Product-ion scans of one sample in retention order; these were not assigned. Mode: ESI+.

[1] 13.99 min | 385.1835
|Product m/z|intensity|
|:---|:---|
|123.0420|694|
|135.0399|142|
|137.0583|290|
|139.0799|142|
|151.0777|166|
|160.0455|145|
|164.0826|156|
|181.0541|234|
|181.0835|361|
|197.0766|223|
|237.1138|213|
|253.1399|145|
|255.1237|517|
|256.1296|191|
|295.1637|181|
|323.1745|138|
|383.1697|613|
|385.1820|999|

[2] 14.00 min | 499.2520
|Product m/z|intensity|
|:---|:---|
|123.0702|149|
|137.0549|217|
|181.0855|256|
|193.0798|260|
|205.0512|224|
|251.1315|224|
|267.1094|149|
|280.2066|142|
|282.1137|139|
|309.1571|181|
|325.1385|139|
|368.1687|188|
|369.1691|174|
|440.1888|146|
|451.5045|146|
|497.2437|604|
|497.3671|188|
|499.2531|999|

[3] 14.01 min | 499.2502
|Product m/z|intensity|
|:---|:---|
|80.9466|180|
|96.0182|129|
|123.0414|408|
|163.0758|225|
|181.0824|170|
|223.0916|250|
|231.7810|129|
|235.1297|132|
|237.1116|212|
|253.1064|167|
|253.1447|141|
|257.1265|186|
|267.0796|145|
|267.1513|154|
|352.1236|138|
|497.2404|440|
|497.3176|215|
|499.2459|999|

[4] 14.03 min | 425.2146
|Product m/z|intensity|
|:---|:---|
|79.9143|281|
|123.0397|999|
|137.0579|705|
|179.0695|339|
|179.1085|326|
|197.0746|261|
|209.0723|261|
|237.1103|868|
|251.1101|366|
|265.1764|307|
|269.1108|313|
|293.1311|548|
|338.1571|326|
|349.1689|320|
|423.1931|614|
|423.2338|705|
|423.2717|307|
|423.3094|477|

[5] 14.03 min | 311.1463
|Product m/z|intensity|
|:---|:---|
|124.0468|255|
|130.0733|116|
|137.0598|116|
|139.9589|149|
|154.0589|123|
|180.0712|155|
|181.0846|220|
|192.0830|139|
|193.0787|126|
|193.1272|133|
|221.1183|139|
|243.0674|191|
|249.9850|116|
|268.1052|152|
|269.1117|123|
|309.1237|504|
|309.1576|252|
|311.1442|999|

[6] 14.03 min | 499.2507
|Product m/z|intensity|
|:---|:---|
|121.0609|401|
|123.0422|253|
|125.0204|186|
|179.0698|257|
|197.0774|317|
|209.0837|183|
|237.1120|211|
|239.0939|264|
|253.1066|355|
|267.1201|200|
|293.1357|211|
|294.1864|172|
|309.1309|232|
|321.1245|179|
|365.1554|179|
|497.2341|405|
|497.2719|566|
|499.2468|999|

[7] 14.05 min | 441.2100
|Product m/z|intensity|
|:---|:---|
|80.9496|233|
|123.0402|653|
|139.0206|222|
|181.0870|233|
|183.0646|276|
|193.0883|272|
|197.0513|373|
|209.0756|377|
|235.0962|295|
|237.1134|303|
|255.1109|369|
|265.1761|194|
|309.1308|206|
|381.1866|194|
|439.1940|960|
|439.2321|836|
|439.2675|346|
|441.2142|999|

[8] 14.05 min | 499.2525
|Product m/z|intensity|
|:---|:---|
|123.0413|470|
|179.0675|359|
|189.8819|201|
|197.0793|216|
|221.1184|174|
|223.0962|212|
|235.1278|170|
|239.1237|166|
|244.0768|170|
|253.1057|181|
|259.1017|231|
|312.1550|170|
|367.1705|185|
|411.2032|181|
|412.9896|166|
|438.2505|193|
|497.2361|999|
|497.2857|540|

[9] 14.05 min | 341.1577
|Product m/z|intensity|
|:---|:---|
|80.0234|607|
|111.0046|336|
|123.0432|672|
|139.0368|308|
|156.0450|308|
|156.9848|392|
|183.0622|999|
|205.0828|355|
|209.0772|345|
|210.0861|336|
|219.1663|336|
|237.1313|392|
|248.2478|336|
|253.1810|327|
|339.1373|532|
|339.1689|486|
|339.2605|364|
|339.3432|355|

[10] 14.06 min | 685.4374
|Product m/z|intensity|
|:---|:---|
|181.0840|6|
|685.4378|999|

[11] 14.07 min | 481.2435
|Product m/z|intensity|
|:---|:---|
|80.9486|153|
|97.0652|153|
|121.0617|216|
|123.0397|199|
|164.0865|345|
|179.0698|259|
|223.0852|173|
|237.1140|279|
|251.0673|999|
|252.0691|199|
|253.1040|163|
|269.0781|332|
|292.1038|209|
|307.1833|226|
|365.1672|163|
|390.2425|163|
|479.2358|627|
|481.2431|524|

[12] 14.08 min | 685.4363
|Product m/z|intensity|
|:---|:---|
|685.4366|999|

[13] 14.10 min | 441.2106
|Product m/z|intensity|
|:---|:---|
|123.0420|736|
|125.0961|169|
|137.0517|460|
|138.0621|312|
|183.0667|214|
|235.1345|210|
|237.1134|477|
|255.1174|308|
|293.1389|181|
|294.1339|321|
|312.1505|263|
|352.6836|296|
|380.7014|238|
|393.9911|218|
|410.1803|177|
|438.2050|201|
|439.2340|999|
|441.2117|498|

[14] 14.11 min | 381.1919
|Product m/z|intensity|
|:---|:---|
|128.1084|119|
|140.9850|119|
|179.0707|127|
|191.1455|104|
|193.0810|153|
|233.1554|140|
|249.1143|183|
|255.7462|142|
|257.0802|135|
|259.0966|107|
|267.1136|107|
|271.0940|163|
|313.1433|330|
|321.1642|188|
|335.0847|119|
|379.1749|219|
|379.2263|165|
|381.1940|999|

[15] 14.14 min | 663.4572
|Product m/z|intensity|
|:---|:---|
|149.0490|174|
|197.0763|310|
|209.0764|341|
|251.0486|221|
|253.1512|190|
|327.0840|523|
|345.2418|182|
|355.0154|159|
|363.1728|166|
|383.1455|558|
|440.2083|221|
|495.2697|321|
|499.2991|155|
|551.3386|337|
|552.3262|271|
|608.4011|190|
|661.3430|380|
|663.4629|999|

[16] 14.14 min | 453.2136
|Product m/z|intensity|
|:---|:---|
|151.0393|378|
|181.0879|540|
|183.0655|504|
|184.1237|441|
|209.0808|441|
|227.0943|468|
|237.1191|522|
|251.0921|648|
|267.1203|711|
|301.1649|360|
|318.7791|360|
|391.2073|621|
|411.1034|477|
|412.9666|333|
|451.1812|999|
|451.2331|873|
|451.2698|810|
|453.2164|909|

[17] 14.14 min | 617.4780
|Product m/z|intensity|
|:---|:---|
|111.0812|81|
|123.0425|141|
|156.9910|77|
|158.9821|75|
|192.1163|81|
|219.1259|91|
|280.0576|106|
|295.1514|100|
|296.9940|79|
|436.2549|87|
|542.5389|83|
|559.5275|999|
|560.5212|501|
|561.5344|137|
|614.5562|180|
|615.2925|147|
|615.3406|120|
|615.5800|311|

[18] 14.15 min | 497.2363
|Product m/z|intensity|
|:---|:---|
|123.0424|516|
|153.0579|309|
|179.0631|367|
|181.0842|438|
|195.0983|484|
|209.0779|361|
|209.1125|529|
|225.1546|348|
|237.1086|309|
|249.1168|380|
|259.0921|554|
|317.1801|284|
|365.2153|367|
|367.1887|380|
|387.8082|290|
|489.8037|948|
|494.2585|374|
|495.2539|999|

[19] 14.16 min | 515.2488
|Product m/z|intensity|
|:---|:---|
|123.0420|872|
|181.0807|696|
|223.0955|338|
|225.0745|274|
|244.0648|235|
|269.1370|264|
|274.8023|309|
|283.2609|245|
|284.2683|240|
|295.1473|230|
|311.1467|387|
|325.1755|225|
|385.1958|240|
|512.5034|304|
|513.2298|416|
|513.3141|230|
|513.4980|269|
|515.2476|999|

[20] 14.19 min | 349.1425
|Product m/z|intensity|
|:---|:---|
|103.0107|66|
|123.0420|299|
|145.0466|66|
|179.0671|60|
|191.0717|92|
|233.1106|60|
|237.1036|109|
|249.1482|109|
|253.1077|79|
|276.1937|60|
|289.1872|58|
|343.0462|58|
|344.0275|53|
|346.7071|73|
|347.1656|220|
|347.2266|190|
|347.2697|124|
|349.1427|999|

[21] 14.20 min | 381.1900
|Product m/z|intensity|
|:---|:---|
|123.0409|247|
|137.0609|247|
|193.0804|251|
|209.0823|293|
|226.0988|162|
|235.1304|193|
|254.8811|204|
|257.0804|204|
|259.0938|262|
|264.1293|174|
|271.1029|197|
|295.1536|166|
|307.1546|301|
|313.1430|609|
|321.1989|177|
|379.1777|999|
|379.2533|332|
|379.2929|212|

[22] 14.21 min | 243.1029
|Product m/z|intensity|
|:---|:---|
|117.0728|184|
|131.0496|491|
|146.0670|279|
|152.0588|205|
|158.0112|151|
|159.0444|377|
|177.0571|184|
|187.0373|418|
|189.0536|905|
|190.0606|180|
|199.0773|197|
|199.9834|209|
|200.0450|246|
|201.0532|299|
|203.0741|279|
|211.0740|279|
|215.1009|151|
|243.1047|999|

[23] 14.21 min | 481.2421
|Product m/z|intensity|
|:---|:---|
|181.0816|210|
|193.0831|143|
|237.1152|166|
|238.1132|175|
|239.0871|199|
|251.0676|999|
|251.1172|164|
|253.1060|158|
|270.0842|193|
|306.0290|143|
|345.2431|172|
|349.1623|149|
|365.1614|178|
|419.2895|172|
|479.2175|254|
|479.2331|275|
|479.3020|172|
|481.2390|421|

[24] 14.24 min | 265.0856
|Product m/z|intensity|
|:---|:---|
|80.9501|72|
|128.9538|98|
|163.1143|101|
|165.0806|114|
|165.1148|94|
|191.0741|85|
|199.0969|140|
|209.0801|78|
|209.1171|94|
|219.1006|111|
|228.1364|75|
|263.1608|117|
|263.1842|114|
|265.0861|999|

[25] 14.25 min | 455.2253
|Product m/z|intensity|
|:---|:---|
|95.0463|151|
|123.0425|692|
|137.0557|344|
|164.9942|184|
|166.0879|151|
|209.0792|340|
|218.9216|164|
|221.1106|184|
|226.9521|242|
|263.1598|209|
|269.1476|180|
|382.9911|192|
|387.0995|176|
|405.2153|160|
|437.3907|184|
|453.2067|999|
|453.2403|635|
|455.2267|410|

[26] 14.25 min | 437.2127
|Product m/z|intensity|
|:---|:---|
|111.1189|355|
|132.9874|373|
|139.0753|635|
|179.1411|392|
|197.0817|429|
|227.1238|373|
|233.1138|495|
|235.1045|429|
|235.1337|448|
|238.9033|345|
|251.1336|392|
|253.1036|373|
|281.1118|448|
|377.2643|485|
|379.1797|635|
|379.2127|457|
|435.2112|999|
|435.2811|830|

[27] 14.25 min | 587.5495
|Product m/z|intensity|
|:---|:---|
|123.0392|313|
|164.0852|115|
|207.1035|112|
|223.0003|103|
|240.9673|105|
|251.1304|94|
|283.1113|124|
|309.1671|136|
|323.1453|145|
|345.2392|166|
|357.2271|96|
|441.2144|112|
|465.1591|96|
|529.2755|124|
|584.3224|117|
|585.2486|218|
|585.3019|250|
|587.5512|999|

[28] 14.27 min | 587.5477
|Product m/z|intensity|
|:---|:---|
|90.9764|127|
|95.0835|146|
|123.0422|238|
|153.0539|113|
|153.1006|125|
|159.0290|101|
|181.0810|113|
|182.0526|130|
|183.0998|142|
|197.0831|108|
|207.1066|209|
|226.9533|132|
|281.9047|98|
|349.1380|106|
|453.2023|106|
|585.2755|199|
|585.3658|103|
|587.5479|999|

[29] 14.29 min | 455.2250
|Product m/z|intensity|
|:---|:---|
|80.9473|443|
|83.0667|267|
|107.9670|273|
|123.0482|301|
|137.0565|363|
|153.0520|414|
|181.0876|324|
|183.0648|318|
|193.0853|715|
|197.0740|426|
|209.0784|295|
|211.0947|426|
|221.1122|261|
|243.0652|301|
|301.8079|255|
|393.2435|284|
|399.2251|301|
|453.2202|999|

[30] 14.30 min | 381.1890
|Product m/z|intensity|
|:---|:---|
|80.9504|145|
|123.0439|167|
|133.9877|122|
|181.0841|112|
|187.0252|112|
|217.1203|233|
|257.0790|134|
|271.1074|132|
|279.1741|109|
|297.1294|99|
|307.2247|109|
|311.1470|213|
|313.1405|444|
|314.1542|152|
|379.1796|330|
|379.2122|172|
|379.2556|309|
|381.1868|999|

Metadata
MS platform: maXis 4G
Method: maXis 4G LC-MS
Run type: blank
Project: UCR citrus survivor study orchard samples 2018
